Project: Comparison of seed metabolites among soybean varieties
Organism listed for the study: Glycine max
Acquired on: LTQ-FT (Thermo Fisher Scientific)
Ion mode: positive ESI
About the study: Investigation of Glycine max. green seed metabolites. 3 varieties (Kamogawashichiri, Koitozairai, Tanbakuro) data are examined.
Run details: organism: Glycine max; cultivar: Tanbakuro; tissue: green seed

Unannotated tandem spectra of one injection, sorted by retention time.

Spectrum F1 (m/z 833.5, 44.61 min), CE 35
{"peak_mz": [573.6, 317.4],
 "y": [100, 8]}

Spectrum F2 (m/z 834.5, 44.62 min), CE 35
{"peak_mz": [573.5, 574.6, 317.4, 313.4],
 "y": [100, 20, 7, 3]}

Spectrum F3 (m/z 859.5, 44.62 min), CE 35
{"peak_mz": [599.6, 600.5, 489.4],
 "y": [100, 6, 3]}

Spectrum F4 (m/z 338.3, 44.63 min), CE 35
{"peak_mz": [321.3, 303.4, 322.4, 304.5, 254.4, 240.3, 268.3, 282.3, 149.3, 135.1, 177.3, 212.3, 163.3, 226.4, 191.3, 109.1, 123.1, 111.1, 170.3, 198.4, 184.3, 233.3, 247.4, 125.2, 128.1, 142.2, 137.2, 205.3],
 "y": [100, 71, 19, 18, 9, 8, 7, 7, 6, 6, 6, 5, 5, 4, 4, 4, 4, 4, 4, 3, 3, 3, 3, 3, 3, 3, 3, 3]}

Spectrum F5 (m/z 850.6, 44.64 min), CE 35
{"peak_mz": [573.4, 833.0],
 "y": [100, 2]}

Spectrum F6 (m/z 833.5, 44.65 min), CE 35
{"peak_mz": [573.5, 317.4, 313.4],
 "y": [100, 11, 3]}

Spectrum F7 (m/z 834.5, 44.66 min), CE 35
{"peak_mz": [573.5, 574.5, 317.4, 313.4],
 "y": [100, 22, 6, 3]}

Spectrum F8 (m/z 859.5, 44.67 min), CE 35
{"peak_mz": [599.5, 600.6, 841.7],
 "y": [100, 7, 4]}

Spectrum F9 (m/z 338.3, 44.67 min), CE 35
{"peak_mz": [321.3, 303.4, 322.4, 304.5, 268.4, 163.2, 254.3, 226.3, 149.3, 212.4, 240.4, 282.4, 135.2, 184.2, 111.1, 177.2, 121.1, 109.2, 198.3, 205.4, 233.4, 142.3, 153.2, 219.4, 128.1, 125.1, 181.2, 167.1],
 "y": [100, 76, 24, 18, 9, 8, 8, 7, 7, 7, 6, 6, 5, 5, 5, 4, 4, 4, 4, 4, 3, 3, 3, 3, 3, 3, 2, 2]}

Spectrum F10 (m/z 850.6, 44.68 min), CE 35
{"peak_mz": [573.5, 590.5, 832.3, 674.5, 810.4, 589.2, 415.5],
 "y": [100, 3, 3, 3, 2, 2, 2]}

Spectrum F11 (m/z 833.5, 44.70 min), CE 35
{"peak_mz": [573.5, 317.4, 313.4],
 "y": [100, 10, 3]}

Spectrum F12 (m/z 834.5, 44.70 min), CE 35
{"peak_mz": [573.5, 574.6, 317.3, 313.5],
 "y": [100, 21, 7, 3]}

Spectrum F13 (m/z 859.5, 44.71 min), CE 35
{"peak_mz": [599.5, 600.7, 581.6],
 "y": [100, 6, 3]}

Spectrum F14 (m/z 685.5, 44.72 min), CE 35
{"peak_mz": [573.5, 572.7, 317.4, 571.4, 574.6, 313.4],
 "y": [100, 17, 9, 4, 2, 2]}

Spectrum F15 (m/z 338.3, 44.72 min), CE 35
{"peak_mz": [321.3, 303.4, 322.4, 304.4, 240.2, 254.3, 163.3, 149.3, 226.4, 212.2, 268.4, 282.5, 177.3, 135.2, 123.2, 219.3, 198.3, 191.3, 137.3, 184.3, 111.1, 109.2, 142.2, 167.1, 251.3, 164.1],
 "y": [100, 72, 19, 17, 9, 7, 7, 7, 6, 6, 5, 5, 5, 5, 5, 5, 4, 4, 4, 4, 4, 4, 3, 2, 2, 2]}

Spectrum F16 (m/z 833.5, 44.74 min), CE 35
{"peak_mz": [573.5, 317.5, 313.4],
 "y": [100, 8, 3]}

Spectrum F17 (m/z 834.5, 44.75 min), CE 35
{"peak_mz": [573.4, 574.5, 317.3, 313.5],
 "y": [100, 23, 10, 3]}

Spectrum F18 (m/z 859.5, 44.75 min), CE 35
{"peak_mz": [599.6, 600.6, 319.4, 337.5],
 "y": [100, 3, 3, 3]}

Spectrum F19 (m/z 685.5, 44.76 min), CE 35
{"peak_mz": [573.5, 317.3, 572.5, 574.5, 571.5],
 "y": [100, 12, 9, 6, 4]}

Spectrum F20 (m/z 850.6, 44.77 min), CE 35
{"peak_mz": [573.5, 574.1, 589.6],
 "y": [100, 3, 3]}

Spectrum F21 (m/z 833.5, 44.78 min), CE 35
{"peak_mz": [573.5, 317.4, 313.3, 299.5, 815.5],
 "y": [100, 8, 4, 2, 2]}

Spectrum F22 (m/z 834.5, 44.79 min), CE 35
{"peak_mz": [573.5, 574.5, 317.4, 313.3],
 "y": [100, 22, 7, 4]}

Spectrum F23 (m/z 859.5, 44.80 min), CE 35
{"peak_mz": [599.5, 600.6, 317.4, 841.3, 823.6, 443.7],
 "y": [100, 6, 3, 3, 2, 2]}

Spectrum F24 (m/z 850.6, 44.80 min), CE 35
{"peak_mz": [573.5, 588.4, 814.7, 590.5],
 "y": [100, 3, 3, 2]}

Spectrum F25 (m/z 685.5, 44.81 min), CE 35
{"peak_mz": [573.6, 572.8, 571.6, 317.4, 574.7, 313.5],
 "y": [100, 19, 11, 10, 3, 3]}

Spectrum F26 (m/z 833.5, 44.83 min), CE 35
{"peak_mz": [573.5, 317.4, 553.6, 261.4],
 "y": [100, 7, 2, 2]}

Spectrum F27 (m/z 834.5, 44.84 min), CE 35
{"peak_mz": [573.4, 574.6, 317.3, 313.4],
 "y": [100, 23, 7, 3]}

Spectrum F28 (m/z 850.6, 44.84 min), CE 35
{"peak_mz": [573.6, 589.4],
 "y": [100, 3]}

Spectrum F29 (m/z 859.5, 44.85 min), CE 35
{"peak_mz": [599.5, 600.6, 841.6, 581.5],
 "y": [100, 7, 3, 2]}

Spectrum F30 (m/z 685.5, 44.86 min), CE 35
{"peak_mz": [573.5, 572.9, 317.3, 571.5, 574.6, 313.3, 243.2],
 "y": [100, 26, 10, 9, 4, 3, 3]}

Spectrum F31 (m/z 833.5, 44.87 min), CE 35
{"peak_mz": [573.5, 317.3],
 "y": [100, 11]}

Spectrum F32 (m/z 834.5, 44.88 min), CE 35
{"peak_mz": [573.5, 574.5, 317.3],
 "y": [100, 25, 10]}

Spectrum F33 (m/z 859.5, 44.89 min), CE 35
{"peak_mz": [599.5, 317.3, 841.6, 581.7, 698.1, 600.3],
 "y": [100, 4, 3, 3, 3, 2]}

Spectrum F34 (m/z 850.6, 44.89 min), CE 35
{"peak_mz": [573.6, 588.6, 378.0],
 "y": [100, 5, 3]}

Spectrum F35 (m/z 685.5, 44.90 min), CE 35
{"peak_mz": [573.5, 572.7, 317.3, 571.4, 574.5, 313.4, 318.4, 243.3],
 "y": [100, 18, 10, 5, 3, 2, 2, 2]}

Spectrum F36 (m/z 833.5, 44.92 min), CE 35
{"peak_mz": [573.5, 317.4],
 "y": [100, 7]}

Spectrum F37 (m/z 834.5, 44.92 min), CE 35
{"peak_mz": [573.5, 574.5, 317.4, 313.3, 318.5],
 "y": [100, 21, 12, 3, 2]}

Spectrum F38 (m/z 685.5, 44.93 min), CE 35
{"peak_mz": [573.5, 572.7, 317.4, 571.5, 574.2, 313.3, 243.3, 586.6, 314.5],
 "y": [100, 23, 15, 9, 6, 5, 2, 2, 2]}

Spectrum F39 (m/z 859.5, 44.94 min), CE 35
{"peak_mz": [599.5, 600.6, 840.3, 317.4],
 "y": [100, 13, 4, 4]}

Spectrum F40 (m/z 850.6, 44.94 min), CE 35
{"peak_mz": [573.6, 588.7],
 "y": [100, 4]}

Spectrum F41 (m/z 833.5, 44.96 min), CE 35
{"peak_mz": [573.6, 317.3, 313.4, 554.0],
 "y": [100, 7, 3, 2]}

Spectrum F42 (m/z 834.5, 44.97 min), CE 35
{"peak_mz": [573.5, 574.6, 317.3, 313.4, 318.3],
 "y": [100, 29, 8, 3, 2]}

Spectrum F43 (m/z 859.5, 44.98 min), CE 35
{"peak_mz": [599.5, 598.9, 600.5, 841.8, 579.3, 317.4],
 "y": [100, 9, 5, 3, 3, 3]}

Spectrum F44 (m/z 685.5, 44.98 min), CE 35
{"peak_mz": [573.5, 572.8, 317.4, 571.6, 574.6, 313.4, 318.3, 243.4],
 "y": [100, 21, 14, 11, 7, 3, 2, 2]}

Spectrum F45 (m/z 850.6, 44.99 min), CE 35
{"peak_mz": [573.6, 830.1, 577.0, 615.8],
 "y": [100, 3, 2, 2]}

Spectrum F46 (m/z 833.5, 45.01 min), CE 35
{"peak_mz": [573.5, 317.4, 313.4, 554.0],
 "y": [100, 7, 4, 2]}

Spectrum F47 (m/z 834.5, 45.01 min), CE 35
{"peak_mz": [573.5, 574.5, 317.4, 313.3],
 "y": [100, 20, 9, 3]}

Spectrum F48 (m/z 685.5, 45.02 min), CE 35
{"peak_mz": [573.5, 572.9, 317.3, 571.4, 574.6, 313.4, 299.4, 318.4],
 "y": [100, 29, 9, 7, 3, 3, 2, 2]}

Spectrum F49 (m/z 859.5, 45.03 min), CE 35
{"peak_mz": [599.5, 600.6, 317.4, 339.5],
 "y": [100, 8, 3, 3]}

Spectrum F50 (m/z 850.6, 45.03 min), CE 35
{"peak_mz": [573.6, 802.7, 376.7, 639.6, 674.7],
 "y": [100, 3, 3, 2, 2]}

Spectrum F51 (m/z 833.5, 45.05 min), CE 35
{"peak_mz": [573.5, 317.3, 313.4],
 "y": [100, 9, 2]}
